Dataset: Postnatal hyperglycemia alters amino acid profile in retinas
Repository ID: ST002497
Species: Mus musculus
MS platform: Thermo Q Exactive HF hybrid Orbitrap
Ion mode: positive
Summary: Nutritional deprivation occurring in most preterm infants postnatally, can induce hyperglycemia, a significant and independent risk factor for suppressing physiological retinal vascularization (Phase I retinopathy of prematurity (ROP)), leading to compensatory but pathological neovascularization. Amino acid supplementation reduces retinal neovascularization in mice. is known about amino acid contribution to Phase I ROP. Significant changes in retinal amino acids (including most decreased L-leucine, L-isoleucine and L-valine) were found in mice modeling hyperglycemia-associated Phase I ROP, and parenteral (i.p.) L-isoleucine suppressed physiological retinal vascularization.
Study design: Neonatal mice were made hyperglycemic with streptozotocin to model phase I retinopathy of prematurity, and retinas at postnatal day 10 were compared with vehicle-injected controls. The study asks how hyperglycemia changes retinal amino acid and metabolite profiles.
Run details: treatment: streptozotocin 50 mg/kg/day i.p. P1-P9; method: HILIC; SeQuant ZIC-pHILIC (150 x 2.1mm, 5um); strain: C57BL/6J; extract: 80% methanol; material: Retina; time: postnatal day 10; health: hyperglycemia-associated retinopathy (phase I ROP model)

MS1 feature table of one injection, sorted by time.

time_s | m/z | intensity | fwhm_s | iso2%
589 | 234.1082 | 7.5e4 | 31 | -
589 | 574.0948 | 7.4e4 | 19 | -
589 | 100.5297 | 7.2e4 | 17 | -
589 | 246.1445 | 5.9e4 | 15 | -
590 | 162.1873 | 4.1e5 | 8 | -
590 | 144.1020 | 3.8e5 | 11 | -
590 | 407.1105 | 3.1e5 | 13 | -
590 | 271.0920 | 2.8e5 | 14 | -
590 | 176.0915 | 2.5e5 | 11 | -
590 | 161.1304 | 2.2e5 | 14 | -
590 | 305.1276 | 1.5e5 | 15 | -
590 | 220.0636 | 1.4e5 | 17 | -
590 | 244.0788 | 1.1e5 | 25 | -
590 | 348.0699 | 1.1e5 | 18 | -
590 | 180.0443 | 9.6e4 | 18 | -
590 | 81.0454 | 5.8e4 | 17 | -
590 | 123.0405 | 4.3e4 | 14 | -
590 | 119.0493 | 3.9e4 | 8 | -
592 | 332.0750 | 8.5e4 | 15 | -
592 | 181.0079 | 8.2e4 | 11 | -
592 | 139.0502 | 5.3e4 | 10 | -
593 | 146.0859 | 4.6e5 | 18 | -
593 | 596.2171 | 2.8e5 | 13 | -
593 | 277.0890 | 1.9e5 | 13 | -
593 | 190.1185 | 1.5e5 | 14 | -
593 | 201.0157 | 1.1e5 | 13 | -
593 | 222.9974 | 5.8e4 | 10 | -
593 | 331.0633 | 5.6e4 | 8 | -
593 | 255.1061 | 5.0e4 | 11 | -
593 | 112.0760 | 5.0e4 | 10 | -
593 | 384.9927 | 4.0e4 | 9 | -
595 | 213.1230 | 5.0e5 | 15 | -
595 | 270.1193 | 2.5e5 | 15 | -
595 | 127.0504 | 1.2e5 | 13 | -
595 | 350.1013 | 1.1e5 | 12 | -
595 | 105.0427 | 1.1e5 | 22 | -
595 | 169.0580 | 8.8e4 | 12 | -
595 | 123.0555 | 8.0e4 | 60 | -
595 | 274.1868 | 5.1e4 | 11 | -
595 | 174.0329 | 5.1e4 | 20 | -
595 | 197.0893 | 4.6e4 | 9 | -
595 | 127.0391 | 4.4e4 | 21 | -
596 | 188.0350 | 3.2e5 | 13 | -
596 | 344.0885 | 2.6e5 | 12 | -
596 | 175.1075 | 2.5e5 | 10 | -
596 | 147.0764 | 1.5e5 | 15 | -
596 | 182.0479 | 1.4e5 | 13 | -
596 | 194.0488 | 7.3e4 | 11 | -
596 | 104.1074 | 5.9e4 | 10 | -
596 | 149.0267 | 5.8e4 | 11 | -
596 | 219.0263 | 5.2e4 | 17 | -
596 | 172.1207 | 5.2e4 | 9 | -
596 | 372.0834 | 4.9e4 | 14 | -
596 | 130.1592 | 4.1e4 | 18 | -
596 | 130.9666 | 3.8e4 | 11 | -
597 | 276.1549 | 5.3e4 | 13 | -
597 | 291.1546 | 4.7e4 | 11 | -
597 | 283.0414 | 3.7e4 | 14 | -
599 | 172.0669 | 3.7e5 | 13 | -
599 | 160.1083 | 1.2e5 | 15 | -
600 | 180.0865 | 1.6e5 | 25 | -
600 | 357.2129 | 1.3e5 | 29 | -
600 | 196.0730 | 7.3e4 | 14 | -
600 | 163.0535 | 6.6e4 | 49 | -
600 | 131.0817 | 5.9e4 | 16 | -
600 | 226.0795 | 5.2e4 | 23 | -
600 | 366.0705 | 4.6e4 | 11 | -
600 | 304.0957 | 4.5e4 | 13 | -
600 | 130.0500 | 3.9e4 | 33 | -
602 | 147.0222 | 1.6e5 | 14 | -
602 | 163.0711 | 1.1e5 | 7 | -
602 | 246.1081 | 5.0e4 | 14 | -
604 | 248.1126 | 2.6e5 | 12 | -
604 | 104.0516 | 1.5e5 | 10 | -
604 | 104.0900 | 1.5e5 | 8 | -
604 | 190.0821 | 1.1e5 | 14 | -
604 | 145.0972 | 6.2e4 | 20 | -
606 | 80.9485 | 1.5e5 | 25 | -
606 | 338.3413 | 1.1e5 | 63 | -
606 | 212.0385 | 6.3e4 | 24 | -
606 | 212.1501 | 5.8e4 | 17 | -
607 | 163.0713 | 1.3e5 | 18 | -
607 | 330.1293 | 5.7e4 | 14 | -
607 | 487.2135 | 5.1e4 | 11 | -
607 | 82.9456 | 4.6e4 | 25 | -
607 | 124.8976 | 4.2e4 | 13 | -
607 | 126.8955 | 4.1e4 | 15 | -
609 | 137.0458 | 4.4e5 | 21 | -
609 | 275.1346 | 2.3e5 | 19 | -
609 | 204.0977 | 2.2e5 | 21 | -
609 | 269.0877 | 1.1e5 | 18 | -
609 | 349.1174 | 1.1e5 | 29 | -
609 | 431.1409 | 6.7e4 | 13 | -
609 | 206.0479 | 5.3e4 | 17 | -
609 | 422.1059 | 3.9e4 | 19 | -
610 | 384.1499 | 4.5e5 | 12 | -
610 | 314.0843 | 4.4e5 | 12 | -
610 | 214.0906 | 2.5e5 | 51 | -
610 | 239.1387 | 1.4e5 | 80 | -
610 | 185.0531 | 9.6e4 | 18 | -
610 | 225.0714 | 8.2e4 | 33 | -
610 | 118.0638 | 7.9e4 | 12 | -
610 | 118.1103 | 6.7e4 | 12 | -
610 | 429.2079 | 5.7e4 | 12 | -
610 | 395.1661 | 4.1e4 | 11 | -
611 | 292.1023 | 2.8e5 | 14 | -
611 | 204.0865 | 1.9e5 | 22 | -
611 | 447.2198 | 1.5e5 | 20 | -
611 | 210.0606 | 1.4e5 | 26 | -
611 | 401.1766 | 1.1e5 | 12 | -
611 | 222.0970 | 9.5e4 | 14 | -
611 | 713.0671 | 5.4e4 | 10 | -
611 | 247.0785 | 5.0e4 | 18 | -
611 | 290.1819 | 4.9e4 | 18 | -
611 | 337.1602 | 4.9e4 | 10 | -
611 | 366.1393 | 4.9e4 | 14 | -
611 | 715.0640 | 4.2e4 | 10 | -
611 | 711.0710 | 4.1e4 | 10 | -
611 | 284.9389 | 3.8e4 | 12 | -
611 | 272.1337 | 3.7e4 | 16 | -
613 | 119.0898 | 4.7e5 | 14 | -
613 | 168.0767 | 2.5e5 | 19 | -
613 | 184.0732 | 1.4e5 | 16 | -
613 | 178.0709 | 1.1e5 | 11 | -
613 | 265.1026 | 3.8e4 | 12 | -
614 | 176.0778 | 1.3e5 | 11 | -
616 | 265.0849 | 9.3e4 | 26 | -
616 | 118.1095 | 8.9e4 | 14 | -
617 | 181.0331 | 4.4e5 | 15 | -
617 | 183.0862 | 3.4e5 | 15 | -
617 | 185.1647 | 1.2e5 | 29 | -
617 | 238.9915 | 1.1e5 | 20 | -
617 | 212.1515 | 5.6e4 | 35 | -
617 | 257.5889 | 5.3e4 | 18 | -
617 | 242.0689 | 4.6e4 | 16 | -
617 | 203.1388 | 4.3e4 | 16 | -
618 | 339.0769 | 5.4e4 | 11 | -
620 | 332.0948 | 3.8e5 | 12 | -
620 | 203.0150 | 2.6e5 | 23 | -
620 | 90.0708 | 2.5e5 | 12 | -
620 | 170.0421 | 8.8e4 | 12 | -
620 | 212.0641 | 7.6e4 | 28 | -
620 | 283.1009 | 6.6e4 | 23 | -
620 | 173.1032 | 6.3e4 | 42 | -
620 | 200.1126 | 5.6e4 | 16 | -
620 | 165.0756 | 4.3e4 | 18 | -
620 | 129.0547 | 3.9e4 | 19 | -
621 | 212.1754 | 2.0e5 | 39 | -
621 | 312.1162 | 1.8e5 | 16 | -
621 | 441.1552 | 5.4e4 | 16 | -
621 | 354.0768 | 5.1e4 | 14 | -
621 | 193.0817 | 5.0e4 | 21 | -
621 | 309.0415 | 4.9e4 | 14 | -
621 | 301.1424 | 4.4e4 | 14 | -
622 | 104.0514 | 1.8e5 | 11 | -
622 | 176.0915 | 1.1e5 | 26 | -
622 | 223.0922 | 4.8e4 | 15 | -
622 | 188.0664 | 4.3e4 | 14 | -
624 | 258.0639 | 6.9e4 | 35 | -
624 | 317.1928 | 6.8e4 | 15 | -
624 | 131.0815 | 4.9e4 | 14 | -
624 | 177.0870 | 3.9e4 | 26 | -
624 | 413.1761 | 3.9e4 | 14 | -
625 | 188.1028 | 2.3e5 | 15 | -
625 | 104.0897 | 2.2e5 | 8 | -
625 | 233.1064 | 2.2e5 | 17 | -
626 | 104.0517 | 3.5e5 | 4 | -
626 | 90.0403 | 2.5e5 | 15 | -
626 | 286.1393 | 1.5e5 | 26 | -
626 | 174.0455 | 1.1e5 | 6 | -
626 | 245.0740 | 7.0e4 | 14 | -
626 | 333.5691 | 5.3e4 | 18 | -
626 | 104.0130 | 5.1e4 | 12 | -
626 | 104.1286 | 4.6e4 | 12 | -
626 | 283.0414 | 3.8e4 | 22 | -
628 | 224.1126 | 1.7e5 | 29 | -
628 | 666.1325 | 1.0e5 | 17 | -
629 | 247.1397 | 2.3e5 | 14 | -
629 | 315.1580 | 1.5e5 | 18 | -
629 | 346.1242 | 9.8e4 | 17 | -
629 | 241.0292 | 5.5e4 | 11 | -
629 | 207.1336 | 4.4e4 | 10 | -
630 | 174.0464 | 1.4e5 | 6 | -
630 | 126.0527 | 7.5e4 | 13 | -
630 | 368.1060 | 5.5e4 | 17 | -
630 | 263.1111 | 4.6e4 | 15 | -
630 | 196.0690 | 3.8e4 | 11 | -
632 | 174.1293 | 1.5e5 | 10 | -
632 | 206.1020 | 4.7e4 | 22 | -
633 | 104.0899 | 3.4e5 | 8 | -
633 | 213.0843 | 2.3e5 | 11 | -
633 | 170.1650 | 2.3e5 | 28 | -
633 | 128.9537 | 1.2e5 | 14 | -
633 | 175.0844 | 1.1e5 | 15 | -
633 | 219.0473 | 8.5e4 | 13 | -
633 | 192.0975 | 7.5e4 | 14 | -
633 | 235.0799 | 7.4e4 | 23 | -
633 | 279.0473 | 5.9e4 | 19 | -
633 | 130.0978 | 5.8e4 | 15 | -
633 | 276.1074 | 5.2e4 | 54 | -
633 | 112.0874 | 4.4e4 | 51 | -
633 | 202.0682 | 3.9e4 | 16 | -
633 | 187.0598 | 3.8e4 | 16 | -
635 | 192.0500 | 3.2e5 | 58 | -
635 | 122.0814 | 4.9e4 | 11 | -
635 | 173.0920 | 4.7e4 | 11 | -
635 | 227.0069 | 3.9e4 | 11 | -
636 | 104.0518 | 2.3e5 | 6 | -
636 | 143.0814 | 1.8e5 | 14 | -
636 | 174.0452 | 1.5e5 | 9 | -
636 | 208.0635 | 1.3e5 | 13 | -
636 | 223.0810 | 1.2e5 | 14 | -
636 | 232.0425 | 1.1e5 | 70 | -
636 | 392.0338 | 1.0e5 | 15 | -
636 | 205.1180 | 1.0e5 | 14 | -
636 | 236.1493 | 8.0e4 | 15 | -
636 | 288.0866 | 5.5e4 | 13 | -
636 | 233.9146 | 4.8e4 | 14 | -
636 | 250.1105 | 4.6e4 | 14 | -
638 | 161.0919 | 1.5e5 | 16 | -
638 | 401.2140 | 1.5e5 | 13 | -
638 | 133.0318 | 7.7e4 | 10 | -
638 | 291.1183 | 6.8e4 | 12 | -
638 | 128.0707 | 5.8e4 | 13 | -
638 | 234.0968 | 5.1e4 | 10 | -
638 | 633.8475 | 4.8e4 | 4 | -
638 | 205.0252 | 4.5e4 | 16 | -
638 | 308.0906 | 4.2e4 | 13 | -
639 | 198.0969 | 3.3e5 | 15 | -
639 | 183.0432 | 2.7e5 | 16 | -
639 | 206.0479 | 2.0e5 | 15 | -
639 | 306.0614 | 2.0e5 | 16 | -
639 | 212.1041 | 1.7e5 | 12 | -
639 | 150.0582 | 1.2e5 | 10 | -
639 | 261.1187 | 8.9e4 | 12 | -
639 | 242.0743 | 6.7e4 | 10 | -
639 | 212.1497 | 3.8e4 | 10 | -
639 | 240.1074 | 3.7e4 | 14 | -
640 | 233.1129 | 4.8e5 | 9 | -
640 | 328.1135 | 4.0e5 | 11 | -
640 | 426.0472 | 3.1e5 | 12 | -
640 | 768.1228 | 2.3e5 | 13 | -
640 | 559.1586 | 1.9e5 | 9 | -
640 | 244.0788 | 1.8e5 | 10 | -
640 | 228.0975 | 1.5e5 | 12 | -
640 | 266.1230 | 1.5e5 | 14 | -
640 | 180.0864 | 1.2e5 | 12 | -
640 | 717.1153 | 1.1e5 | 12 | -
640 | 335.0944 | 9.6e4 | 11 | -
640 | 220.1289 | 9.2e4 | 9 | -
640 | 251.1233 | 8.7e4 | 8 | -
640 | 347.9535 | 8.5e4 | 10 | -
640 | 220.0925 | 8.2e4 | 13 | -
640 | 146.0812 | 8.1e4 | 8 | -
640 | 331.1110 | 8.0e4 | 12 | -
642 | 170.0574 | 4.4e5 | 14 | -
642 | 136.0617 | 3.4e5 | 12 | -
642 | 349.0669 | 1.9e5 | 9 | -
642 | 148.0967 | 1.4e5 | 9 | -
642 | 236.1126 | 1.1e5 | 15 | -
642 | 219.1337 | 9.2e4 | 9 | -
642 | 375.1982 | 7.1e4 | 10 | -
642 | 252.1075 | 6.1e4 | 12 | -
642 | 895.7092 | 5.8e4 | 6 | -
642 | 72.0559 | 4.1e4 | 6 | -
644 | 336.0869 | 2.5e5 | 11 | -
644 | 107.0658 | 1.1e5 | 8 | -
644 | 84.0451 | 6.9e4 | 9 | -
646 | 259.1069 | 2.2e5 | 16 | -
647 | 87.0447 | 4.8e5 | 18 | -
647 | 184.0731 | 3.0e5 | 17 | -
647 | 120.0418 | 2.4e5 | 12 | -
647 | 605.1735 | 2.4e5 | 9 | -
647 | 301.1268 | 2.1e5 | 8 | -
647 | 627.1553 | 1.7e5 | 9 | -
648 | 343.1643 | 3.1e5 | 23 | -
650 | 258.1856 | 5.0e5 | 20 | -
650 | 362.0832 | 2.7e5 | 20 | -
651 | 479.1396 | 4.9e5 | 12 | -
651 | 515.2131 | 4.8e5 | 10 | -
651 | 131.6595 | 4.6e5 | 11 | -
653 | 353.4260 | 2.5e5 | 40 | -
653 | 78.2671 | 1.5e5 | 19 | -
654 | 284.1061 | 3.3e5 | 15 | -
654 | 461.6220 | 3.0e5 | 14 | -
654 | 904.7868 | 2.7e5 | 27 | -
654 | 416.1973 | 2.4e5 | 12 | -
654 | 287.1455 | 1.9e5 | 20 | -
656 | 285.1277 | 4.3e5 | 16 | -
656 | 133.0460 | 3.8e5 | 22 | -
656 | 904.7717 | 2.8e5 | 27 | -
656 | 353.4307 | 2.3e5 | 31 | -
658 | 651.3188 | 4.7e5 | 8 | -
658 | 115.0505 | 4.0e5 | 25 | -
658 | 394.2157 | 3.6e5 | 8 | -
658 | 226.1931 | 2.8e5 | 25 | -
658 | 279.2503 | 2.5e5 | 12 | -
658 | 186.9376 | 2.2e5 | 25 | -
659 | 656.3549 | 3.0e5 | 12 | -
659 | 628.3190 | 2.6e5 | 28 | -
659 | 100.5303 | 2.2e5 | 22 | -
659 | 88.3564 | 1.7e5 | 12 | -
661 | 136.0482 | 3.8e5 | 18 | -
661 | 186.9357 | 2.2e5 | 28 | -
661 | 100.5296 | 1.6e5 | 27 | -
662 | 72.0560 | 3.6e5 | 18 | -
662 | 115.4043 | 2.6e5 | 22 | -
662 | 131.5315 | 2.6e5 | 13 | -
662 | 198.0428 | 1.6e5 | 18 | -
663 | 133.1014 | 3.4e5 | 27 | -
663 | 628.3118 | 2.3e5 | 29 | -
665 | 131.9746 | 4.3e5 | 25 | -
665 | 132.1097 | 4.0e5 | 10 | -
665 | 90.0709 | 3.0e5 | 27 | -
665 | 519.2304 | 2.8e5 | 6 | -
665 | 279.2525 | 2.3e5 | 13 | -
665 | 88.3568 | 1.9e5 | 12 | -
665 | 78.2676 | 1.8e5 | 19 | -
665 | 84.0643 | 1.5e5 | 14 | -
666 | 72.0559 | 3.2e5 | 9 | -
668 | 123.0549 | 2.2e5 | 7 | -
668 | 257.0909 | 1.8e5 | 9 | -
668 | 128.6515 | 1.6e5 | 7 | -
668 | 226.1949 | 1.4e5 | 22 | -
669 | 90.0919 | 3.3e5 | 22 | -
669 | 90.0400 | 3.2e5 | 25 | -
671 | 94.0626 | 4.1e5 | 13 | -
671 | 507.1205 | 1.7e5 | 7 | -
672 | 190.1184 | 4.7e5 | 12 | -
672 | 174.0870 | 4.2e5 | 20 | -
672 | 156.1113 | 2.1e5 | 9 | -
672 | 473.1194 | 1.5e5 | 11 | -
674 | 552.0835 | 3.7e5 | 6 | -
674 | 427.0685 | 2.4e5 | 8 | -
674 | 465.0987 | 1.8e5 | 9 | -
674 | 444.0947 | 1.5e5 | 6 | -
674 | 536.0883 | 1.4e5 | 9 | -
675 | 126.0988 | 4.6e5 | 19 | -
675 | 252.0350 | 3.0e5 | 11 | -
675 | 118.0794 | 1.6e5 | 13 | -
679 | 251.1074 | 3.5e5 | 17 | -
679 | 469.0760 | 3.1e5 | 12 | -
679 | 219.0972 | 2.3e5 | 21 | -
679 | 594.0908 | 1.9e5 | 12 | -
679 | 358.1636 | 1.9e5 | 22 | -
679 | 156.1120 | 1.7e5 | 21 | -
679 | 128.0440 | 1.7e5 | 16 | -
679 | 143.0793 | 1.5e5 | 16 | -
679 | 273.0181 | 1.0e5 | 23 | -
679 | 74.0607 | 8.4e4 | 21 | -
680 | 876.1109 | 2.6e5 | 11 | -
680 | 147.1747 | 2.5e5 | 22 | -
680 | 146.1243 | 2.3e5 | 16 | -
680 | 367.1493 | 1.9e5 | 20 | -
680 | 125.0712 | 1.6e5 | 22 | -
680 | 893.1354 | 1.6e5 | 7 | -
680 | 146.9516 | 1.3e5 | 17 | -
680 | 167.0872 | 1.2e5 | 14 | -
680 | 304.1611 | 9.1e4 | 11 | -
680 | 226.1898 | 9.0e4 | 15 | -
682 | 506.1254 | 3.9e5 | 16 | -
682 | 683.1350 | 3.2e5 | 16 | -
682 | 558.1206 | 3.2e5 | 13 | -
682 | 860.1147 | 3.2e5 | 14 | -
682 | 398.0327 | 2.9e5 | 20 | -
682 | 111.0267 | 2.5e5 | 14 | -
682 | 151.0533 | 2.1e5 | 13 | -
682 | 774.1447 | 1.8e5 | 11 | -
682 | 645.1023 | 1.8e5 | 7 | -
682 | 985.1296 | 1.7e5 | 11 | -
682 | 362.0513 | 1.6e5 | 12 | -
682 | 523.0478 | 1.5e5 | 21 | -
682 | 127.9917 | 1.5e5 | 19 | -
682 | 808.1496 | 1.5e5 | 13 | -
682 | 125.6316 | 1.4e5 | 7 | -
682 | 112.0396 | 1.4e5 | 16 | -
682 | 878.1069 | 1.1e5 | 7 | -
682 | 689.1034 | 1.1e5 | 12 | -
682 | 770.1191 | 9.3e4 | 8 | -
682 | 130.4601 | 8.2e4 | 12 | -
682 | 85.0517 | 7.8e4 | 9 | -
684 | 157.0798 | 4.9e5 | 17 | -
684 | 897.1648 | 2.5e5 | 11 | -
684 | 130.1031 | 2.4e5 | 23 | -
684 | 768.1215 | 2.3e5 | 13 | -
684 | 146.5839 | 2.2e5 | 14 | -
684 | 147.0552 | 2.2e5 | 17 | -
684 | 295.0260 | 1.9e5 | 17 | -
684 | 179.0481 | 1.7e5 | 13 | -
684 | 125.9200 | 1.6e5 | 19 | -
684 | 125.9459 | 1.5e5 | 22 | -
684 | 233.0587 | 1.4e5 | 16 | -
684 | 129.9428 | 1.2e5 | 19 | -
684 | 308.1876 | 1.2e5 | 16 | -
684 | 454.0939 | 1.2e5 | 11 | -
684 | 187.0379 | 1.0e5 | 22 | -
684 | 144.0467 | 9.6e4 | 16 | -
684 | 756.1545 | 8.7e4 | 9 | -
684 | 133.8410 | 7.9e4 | 9 | -
684 | 78.2667 | 7.5e4 | 43 | -
